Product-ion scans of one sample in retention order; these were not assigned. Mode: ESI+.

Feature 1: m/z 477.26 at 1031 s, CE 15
high, > 30 %: [432.20; 433.20; 477.26; 477.27]
mid, 10–30 %: [58.07; 83.01; 112.04; 135.12; 149.10; 153.11; 153.12; 203.11; 232.02; 268.01; 276.16; 294.17; 409.74; 414.20]

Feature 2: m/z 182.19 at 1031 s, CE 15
high, > 30 %: [83.09; 98.98; 182.19]
mid, 10–30 %: [142.08; 156.10; 165.98]

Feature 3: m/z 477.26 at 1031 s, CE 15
high, > 30 %: [294.17; 477.26]
mid, 10–30 %: [210.63; 223.59; 281.06; 334.16; 386.20; 395.26; 414.19; 419.03; 432.20; 432.21; 433.21; 438.95; 455.30; 477.27]
low, ≤ 10 %: [163.11; 328.19]

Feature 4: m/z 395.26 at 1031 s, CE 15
high, > 30 %: [56.00; 58.12; 79.76; 132.84; 156.05; 167.93; 203.72; 252.65; 265.11; 282.64; 291.06; 312.45; 322.18; 344.21; 350.20; 372.74; 373.74; 395.26]

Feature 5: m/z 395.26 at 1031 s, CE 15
high, > 30 %: [395.26]
mid, 10–30 %: [69.04; 97.61; 165.07; 166.11; 224.14; 240.11; 246.15; 281.18; 299.15; 305.85; 327.67; 350.20; 372.74; 374.17; 375.23; 378.22; 395.25]

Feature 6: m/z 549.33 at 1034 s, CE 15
high, > 30 %: [531.31; 549.33]
mid, 10–30 %: [54.51; 87.59; 88.49; 130.30; 137.10; 165.09; 187.96; 194.43; 197.12; 345.14; 357.94; 406.24; 463.97; 531.33; 532.32; 549.31]

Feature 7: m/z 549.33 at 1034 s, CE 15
high, > 30 %: [549.33]
mid, 10–30 %: [137.10; 165.09; 197.12; 531.32; 533.32]
low, ≤ 10 %: [103.12; 166.09; 168.11; 242.13; 303.09; 304.09; 390.02; 403.90; 415.71; 457.23; 491.93; 511.81]

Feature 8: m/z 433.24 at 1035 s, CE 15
high, > 30 %: [433.24]
mid, 10–30 %: [50.86; 56.18; 60.92; 73.99; 84.15; 86.29; 103.76; 222.15; 225.76; 250.16; 268.15; 332.06; 387.19; 388.07; 388.17; 388.19; 433.25]

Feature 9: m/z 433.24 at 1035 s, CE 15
high, > 30 %: [387.20; 388.18; 433.25]
mid, 10–30 %: [86.10; 109.10; 182.13; 222.15; 222.17; 225.16; 268.15; 289.15; 305.04; 388.19; 389.18; 397.75; 421.27; 433.24; 433.27]

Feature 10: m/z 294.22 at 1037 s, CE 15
high, > 30 %: [137.07; 249.16; 294.22]
mid, 10–30 %: [57.64; 66.97; 97.52; 166.56; 197.55; 199.00; 221.17; 226.48; 237.40; 256.76; 267.47]
low, ≤ 10 %: [124.75; 136.55; 158.89; 192.98]

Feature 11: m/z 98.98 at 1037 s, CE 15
high, > 30 %: [72.31; 76.74]

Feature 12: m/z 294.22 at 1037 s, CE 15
high, > 30 %: [86.30; 125.07; 221.16; 249.16; 250.16; 265.02; 294.22]
mid, 10–30 %: [63.32; 125.11; 137.07; 145.41; 155.05; 186.76; 193.13; 230.52; 234.97; 266.89; 267.02]

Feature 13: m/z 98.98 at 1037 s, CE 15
high, > 30 %: [68.24]

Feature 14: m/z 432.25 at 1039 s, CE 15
high, > 30 %: [137.07; 182.13; 249.15; 249.16; 387.20; 388.18; 432.26]
mid, 10–30 %: [98.08; 103.12; 119.09; 121.24; 125.07; 164.11; 165.09; 221.16; 222.15; 228.14; 369.69]

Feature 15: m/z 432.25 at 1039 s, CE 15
high, > 30 %: [387.20; 432.25]
mid, 10–30 %: [109.04; 112.08; 137.07; 138.09; 164.11; 165.09; 175.84; 193.13; 222.15; 296.06; 305.03; 388.18; 388.20]
low, ≤ 10 %: [249.16; 270.96; 335.68]

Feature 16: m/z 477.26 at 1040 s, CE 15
high, > 30 %: [432.20; 477.26]
mid, 10–30 %: [51.03; 53.02; 66.76; 133.10; 214.86; 281.05; 294.17; 297.14; 421.37; 450.80; 456.73]
low, ≤ 10 %: [86.10; 93.13; 154.27; 191.10; 395.64]

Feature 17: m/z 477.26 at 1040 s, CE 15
high, > 30 %: [432.21; 477.26; 477.27]
mid, 10–30 %: [109.07; 271.20; 294.17; 339.23; 362.35; 372.29; 379.69; 432.20]
low, ≤ 10 %: [67.06; 68.32; 112.08; 266.18; 415.20; 426.59; 437.95]

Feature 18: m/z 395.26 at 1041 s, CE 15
high, > 30 %: [62.55; 67.42; 91.10; 137.75; 160.20; 166.09; 222.63; 226.15; 230.13; 280.66; 321.68; 328.32; 329.28; 338.87; 350.21; 372.73; 395.26; 395.36]

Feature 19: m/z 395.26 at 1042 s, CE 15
high, > 30 %: [112.08; 328.17; 373.23; 373.24; 395.26]
mid, 10–30 %: [78.99; 113.78; 135.82; 180.10; 217.09; 235.93; 281.29; 291.17; 336.19; 350.20; 372.73; 373.89; 395.24]

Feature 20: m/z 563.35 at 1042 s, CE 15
high, > 30 %: [165.09; 545.34; 563.34; 563.35]
mid, 10–30 %: [52.18; 59.74; 86.10; 98.70; 144.91; 145.05; 146.06; 186.38; 213.15; 310.94; 343.85; 514.81; 537.26; 563.42]

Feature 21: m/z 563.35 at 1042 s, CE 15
high, > 30 %: [176.98; 563.34; 563.36]
mid, 10–30 %: [109.10; 137.10; 165.09; 206.23; 372.41; 387.21; 462.27; 472.90; 494.87; 508.25; 513.86; 518.37; 545.34; 545.35; 546.34]

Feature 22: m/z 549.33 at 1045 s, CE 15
high, > 30 %: [109.10; 123.05; 165.09; 361.26; 549.33]
mid, 10–30 %: [78.65; 97.10; 151.88; 155.27; 179.31; 260.72; 261.09; 388.21; 472.05; 499.30; 504.26; 529.00; 531.32]

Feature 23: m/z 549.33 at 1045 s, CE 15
high, > 30 %: [109.10; 165.09; 504.27; 549.32; 549.34]
mid, 10–30 %: [62.58; 67.06; 187.19; 197.12; 199.73; 225.60; 303.09; 387.21; 499.30; 504.29; 531.31; 531.33; 532.33]

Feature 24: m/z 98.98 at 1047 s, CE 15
high, > 30 %: [62.74; 66.52; 69.20; 74.37; 75.22; 83.69; 90.98; 93.65]
mid, 10–30 %: [52.23; 54.17; 58.11; 61.30; 61.39; 61.74; 65.41; 71.26; 85.01; 99.13]

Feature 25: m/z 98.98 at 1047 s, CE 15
high, > 30 %: [53.19; 87.07; 91.08]

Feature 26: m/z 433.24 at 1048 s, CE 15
high, > 30 %: [388.18; 433.23; 433.25]
mid, 10–30 %: [86.10; 101.47; 102.89; 113.03; 137.07; 165.10; 195.13; 222.13; 222.15; 238.84; 317.41; 359.31; 388.19; 389.18; 426.01]

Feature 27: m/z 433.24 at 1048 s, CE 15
high, > 30 %: [50.70; 86.10; 97.88; 137.07; 222.15; 327.97; 388.18; 388.19; 433.23; 433.24; 433.25; 433.27]
mid, 10–30 %: [148.79; 165.09; 249.16; 249.79; 270.98; 322.19]

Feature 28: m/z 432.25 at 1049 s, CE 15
high, > 30 %: [221.16; 432.25]
mid, 10–30 %: [69.08; 86.10; 165.09; 187.09; 211.50; 222.15; 253.48; 308.31; 313.88; 347.95; 381.55; 387.19; 388.18; 388.18; 388.19; 396.55]

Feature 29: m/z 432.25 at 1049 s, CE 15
high, > 30 %: [137.07; 387.20; 388.18; 432.25]
mid, 10–30 %: [86.10; 97.10; 119.09; 136.11; 139.08; 222.15; 228.15; 241.56; 242.08; 267.16; 359.24; 386.24; 389.19; 414.29]

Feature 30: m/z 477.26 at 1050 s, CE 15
high, > 30 %: [432.21; 477.26]
mid, 10–30 %: [110.85; 153.50; 294.17; 294.17; 386.20; 437.43]
low, ≤ 10 %: [93.07; 168.50; 191.11; 248.23; 259.51; 268.20; 304.21; 316.91; 433.20; 436.87]

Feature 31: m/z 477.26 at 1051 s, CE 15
high, > 30 %: [432.21; 477.26]
mid, 10–30 %: [281.05; 294.17; 316.61; 338.85; 375.91; 414.19; 433.21; 436.31]
low, ≤ 10 %: [70.39; 184.10; 248.17; 266.18; 296.01; 376.71; 433.20; 450.52]

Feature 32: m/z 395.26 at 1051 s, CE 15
high, > 30 %: [157.59; 159.12; 166.09; 188.07; 281.19; 299.65; 356.72; 372.73; 373.24; 395.26]
mid, 10–30 %: [109.03; 140.92; 147.12; 150.00; 223.14; 299.15; 303.71; 321.96]

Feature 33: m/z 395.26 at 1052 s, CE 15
high, > 30 %: [112.08; 219.17; 224.95; 252.14; 260.12; 281.19; 282.59; 312.68; 321.17; 321.68; 327.68; 344.71; 347.88; 350.21; 372.73; 374.19; 395.25; 395.26]

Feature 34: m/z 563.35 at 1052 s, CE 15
high, > 30 %: [187.22; 211.14; 563.35]
mid, 10–30 %: [52.08; 56.53; 61.51; 70.04; 97.00; 165.09; 240.14; 244.21; 320.92; 341.08; 443.70; 518.29; 545.34; 546.33; 563.37]

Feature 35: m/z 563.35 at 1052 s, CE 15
high, > 30 %: [563.35]
mid, 10–30 %: [80.69; 137.10; 164.03; 165.09; 180.10; 245.50; 327.28; 438.54; 515.04; 517.25; 519.30; 525.96; 531.92; 545.33; 545.34; 563.32; 563.43]

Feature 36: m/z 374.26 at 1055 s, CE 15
high, > 30 %: [94.46; 97.70; 121.76; 122.66; 123.89; 130.67; 142.35; 143.59; 165.57; 170.41; 182.88; 254.89; 276.39; 329.70; 341.23; 342.34; 349.16; 374.25]

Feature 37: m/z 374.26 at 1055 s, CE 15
high, > 30 %: [143.08; 205.02; 240.12; 246.65; 246.99; 262.14; 267.18; 300.67; 301.16; 301.67; 306.67; 320.19; 323.20; 329.20; 345.07; 351.73; 352.23; 354.77]

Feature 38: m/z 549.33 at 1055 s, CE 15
high, > 30 %: [549.33]
mid, 10–30 %: [109.10; 137.10; 165.09; 396.44; 421.95; 531.32; 532.33]
low, ≤ 10 %: [50.63; 70.57; 84.06; 155.73; 256.65; 361.26; 389.21; 424.02; 504.28; 505.32]

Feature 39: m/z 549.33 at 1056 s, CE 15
high, > 30 %: [109.10; 137.10; 504.27; 531.32; 549.33]
mid, 10–30 %: [109.11; 141.24; 197.12; 201.57; 218.13; 306.03; 387.21; 422.28; 429.24; 473.77; 491.29; 500.29; 532.33]

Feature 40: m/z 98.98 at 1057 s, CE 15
high, > 30 %: [51.97; 58.35; 58.54; 59.37; 63.33; 64.13; 64.77; 65.31; 68.01; 70.83; 80.03; 82.55; 87.37; 87.45; 88.67; 91.45; 91.86; 93.78]

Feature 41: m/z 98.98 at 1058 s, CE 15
high, > 30 %: [61.67]

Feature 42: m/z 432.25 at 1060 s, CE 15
high, > 30 %: [80.01; 387.20; 388.18; 432.25]
mid, 10–30 %: [137.07; 137.10; 165.09; 175.51; 182.13; 185.06; 202.14; 267.17; 275.59; 291.42; 303.52; 388.20; 389.18; 390.18]

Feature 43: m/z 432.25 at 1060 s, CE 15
high, > 30 %: [388.18; 432.26]
mid, 10–30 %: [78.99; 86.10; 97.10; 137.07; 149.10; 165.09; 222.15; 249.16; 297.64; 305.04; 387.19; 403.31; 415.18; 432.25]
low, ≤ 10 %: [81.07; 206.53]

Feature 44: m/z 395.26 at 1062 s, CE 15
high, > 30 %: [65.10; 101.26; 132.28; 193.66; 290.27; 313.02; 319.47; 326.13; 335.70; 344.21; 350.21; 351.21; 372.73; 372.74; 375.22; 395.26]
mid, 10–30 %: [59.59; 71.41]

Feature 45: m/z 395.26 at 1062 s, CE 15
high, > 30 %: [162.09; 162.13; 184.13; 225.33; 234.14; 253.66; 258.66; 259.16; 295.14; 299.15; 306.16; 322.67; 328.17; 350.20; 370.92; 372.73; 382.39; 395.26]

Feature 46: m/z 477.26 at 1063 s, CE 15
high, > 30 %: [294.17; 432.20; 477.27]
mid, 10–30 %: [54.53; 58.03; 75.12; 87.41; 114.41; 127.66; 163.11; 169.56; 237.78; 306.49; 374.76; 405.11; 433.21]
low, ≤ 10 %: [162.58; 440.49]

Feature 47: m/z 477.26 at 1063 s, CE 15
high, > 30 %: [432.20; 477.26]
mid, 10–30 %: [93.55; 119.09; 192.98; 224.65; 261.93; 281.05; 294.17; 415.20; 428.27; 450.79]
low, ≤ 10 %: [160.11; 220.14; 224.02; 405.24; 416.09; 433.21]

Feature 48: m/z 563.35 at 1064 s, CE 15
high, > 30 %: [165.09; 191.67; 211.13; 563.35; 563.39]
mid, 10–30 %: [76.79; 86.10; 112.19; 198.31; 249.56; 286.43; 349.75; 361.26; 368.29; 387.20; 557.39; 563.28; 563.43]

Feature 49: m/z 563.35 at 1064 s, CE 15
high, > 30 %: [165.09; 518.36; 545.34; 563.34; 563.35]
mid, 10–30 %: [137.09; 143.12; 169.73; 278.80; 383.75; 387.21; 394.51; 418.01; 444.30; 479.76; 508.70; 518.29; 563.43]

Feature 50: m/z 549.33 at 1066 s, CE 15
high, > 30 %: [549.33]
mid, 10–30 %: [63.44; 103.12; 130.86; 137.10; 137.64; 165.09; 197.12; 311.06; 313.11; 504.27; 531.32]
low, ≤ 10 %: [75.53; 237.16; 372.22; 503.67; 530.60; 531.31]

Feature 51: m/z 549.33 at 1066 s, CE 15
high, > 30 %: [549.33]
mid, 10–30 %: [109.10; 165.09; 171.14; 179.11; 243.12; 267.10; 504.27; 520.33; 529.70; 531.32; 532.32]
low, ≤ 10 %: [71.66; 162.94; 165.09; 361.26; 413.23; 499.31]

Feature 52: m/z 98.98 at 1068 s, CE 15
high, > 30 %: [52.81; 54.00; 54.68; 56.19; 56.97; 57.07; 59.34; 63.16; 69.88; 71.34; 74.73; 76.18; 76.50; 79.84; 85.88; 87.44; 94.41; 99.10]

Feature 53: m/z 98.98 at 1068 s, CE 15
high, > 30 %: [74.20]

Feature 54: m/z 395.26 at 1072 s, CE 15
high, > 30 %: [62.19; 105.43; 148.74; 225.14; 245.78; 268.19; 269.12; 278.64; 287.03; 344.20; 356.73; 372.73; 374.24; 395.26]
mid, 10–30 %: [113.08; 142.83; 259.17; 374.78]

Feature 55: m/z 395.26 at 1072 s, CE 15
high, > 30 %: [313.68; 327.68; 350.20; 352.05; 372.73; 395.26; 395.37]
mid, 10–30 %: [155.59; 192.98; 213.50; 236.14; 258.66; 262.89; 281.29; 303.72; 322.17; 335.22; 382.58]

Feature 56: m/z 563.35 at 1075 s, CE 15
high, > 30 %: [563.35]
mid, 10–30 %: [109.10; 109.10; 114.87; 165.09; 184.83; 224.18; 236.28; 264.55; 276.10; 284.61; 387.20; 407.18; 499.29; 528.36; 545.33; 545.65; 557.25]

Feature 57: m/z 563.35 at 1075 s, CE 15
high, > 30 %: [563.35]
mid, 10–30 %: [95.09; 109.10; 165.09; 165.10; 201.02; 324.90; 333.95; 354.38; 359.15; 374.74; 446.29; 518.25; 518.27; 519.29; 532.79; 545.34; 563.34]

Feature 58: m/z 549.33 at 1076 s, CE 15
high, > 30 %: [549.33]
mid, 10–30 %: [109.10; 165.09; 322.12; 361.26; 426.44; 504.27; 531.31]
low, ≤ 10 %: [52.68; 98.31; 137.10; 146.06; 251.22; 359.89; 397.23; 521.85; 522.35; 531.45]

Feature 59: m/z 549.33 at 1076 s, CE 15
high, > 30 %: [197.12; 531.32; 549.33; 549.34]
mid, 10–30 %: [123.08; 137.10; 165.09; 178.09; 197.11; 303.09; 345.14; 361.26; 387.20; 464.70; 468.69; 529.01; 532.33; 533.32]

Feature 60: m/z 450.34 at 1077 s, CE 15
high, > 30 %: [129.10; 193.40; 335.34; 450.34]
mid, 10–30 %: [70.66; 86.87; 112.08; 158.42; 249.16; 249.93; 287.07; 294.21; 309.25; 314.21; 350.21; 387.40; 387.84; 391.22]

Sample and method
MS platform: Waters SYNAPT G2-S
